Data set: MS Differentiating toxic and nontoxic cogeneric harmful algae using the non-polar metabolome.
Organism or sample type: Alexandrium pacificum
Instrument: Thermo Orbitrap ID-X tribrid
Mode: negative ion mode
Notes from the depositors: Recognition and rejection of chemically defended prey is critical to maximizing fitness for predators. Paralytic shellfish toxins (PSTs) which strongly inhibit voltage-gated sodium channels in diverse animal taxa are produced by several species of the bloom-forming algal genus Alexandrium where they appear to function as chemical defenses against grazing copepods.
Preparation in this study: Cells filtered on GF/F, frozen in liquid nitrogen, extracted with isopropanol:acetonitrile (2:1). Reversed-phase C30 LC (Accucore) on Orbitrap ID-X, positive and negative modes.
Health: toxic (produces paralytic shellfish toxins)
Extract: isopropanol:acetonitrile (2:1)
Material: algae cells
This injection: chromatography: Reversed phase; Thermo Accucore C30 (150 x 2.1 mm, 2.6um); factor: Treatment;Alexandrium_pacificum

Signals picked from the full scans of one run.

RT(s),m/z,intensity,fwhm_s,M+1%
50,507.201,6.4e5,8,-
50,241.108,6.3e5,8,-
50,389.137,6.1e5,8,-
50,395.166,6.0e5,7,-
50,381.132,5.8e5,9,-
50,187.098,5.8e5,8,-
50,365.101,5.6e5,8,-
50,491.170,5.6e5,7,-
50,483.224,5.4e5,11,-
50,525.197,5.4e5,4,-
50,337.124,5.3e5,3,-
50,557.221,5.2e5,8,-
50,255.124,5.1e5,8,-
50,439.198,5.0e5,9,-
50,415.161,4.9e5,7,-
50,505.186,4.9e5,7,-
50,333.111,4.8e5,7,-
50,559.239,4.7e5,6,-
50,465.172,4.6e5,4,-
50,397.112,4.6e5,7,-
50,485.202,4.5e5,7,-
50,425.159,4.3e5,8,-
50,173.435,4.3e5,15,-
50,381.150,4.3e5,6,-
50,315.108,4.2e5,8,-
50,417.169,4.2e5,4,-
50,367.116,4.2e5,8,-
50,367.153,4.2e5,8,-
50,569.221,4.1e5,6,-
50,599.232,4.1e5,6,-
50,341.124,4.0e5,7,-
50,447.143,4.0e5,4,-
50,379.134,4.0e5,7,-
50,549.212,3.9e5,8,-
50,551.228,3.9e5,7,-
50,409.181,3.8e5,5,-
50,351.158,3.8e5,6,-
50,453.213,3.8e5,2,-
50,431.148,3.7e5,4,-
50,411.179,3.6e5,4,-
50,503.206,3.5e5,9,-
50,377.101,3.5e5,6,-
50,503.176,3.4e5,4,-
50,323.127,3.4e5,5,-
50,445.164,3.3e5,5,-
50,561.255,3.2e5,9,-
50,393.150,3.1e5,8,-
50,573.216,3.0e5,4,-
50,381.155,2.9e5,6,-
51,405.169,9.7e5,7,-
51,413.143,9.0e5,7,-
51,475.219,9.0e5,9,-
51,301.129,8.8e5,8,-
51,383.171,7.9e5,8,-
51,353.160,7.9e5,8,-
51,433.164,7.7e5,7,-
51,153.868,7.1e5,7,-
51,505.222,6.6e5,9,-
51,535.233,6.1e5,8,-
51,529.229,5.2e5,6,-
51,537.212,4.8e5,8,-
51,461.159,4.6e5,8,-
51,311.114,4.3e5,6,-
51,515.213,4.3e5,6,-
51,447.188,4.3e5,10,-
51,481.170,3.6e5,4,-
51,351.145,3.4e5,8,-
51,613.248,3.0e5,4,-
51,583.237,3.0e5,4,-
51,391.153,1.1e6,8,-
51,471.186,9.5e5,6,-
51,513.235,5.9e5,9,-
51,199.098,4.4e5,7,-
51,563.226,4.3e5,10,-
51,455.192,4.1e5,4,-
51,371.135,3.1e5,8,-
51,391.197,3.0e5,7,-
52,357.155,1.0e6,9,-
52,361.150,9.9e5,8,-
52,413.182,9.5e5,9,-
52,463.211,9.4e5,8,-
52,389.182,8.8e5,9,-
52,523.233,7.5e5,8,-
52,557.260,6.0e5,11,-
52,469.209,5.8e5,10,-
52,403.161,5.7e5,8,-
52,521.253,5.6e5,11,-
52,253.109,5.5e5,9,-
52,690.407,5.0e5,6,-
52,565.242,4.5e5,9,-
52,453.213,4.5e5,2,-
52,643.398,4.1e5,4,-
52,451.192,4.1e5,7,-
52,381.168,4.0e5,7,-
52,295.119,3.7e5,6,-
52,395.171,3.6e5,4,-
52,479.243,3.3e5,10,-
52,591.302,3.1e5,3,-
52,593.273,3.0e5,4,-
52,407.166,2.9e5,8,-
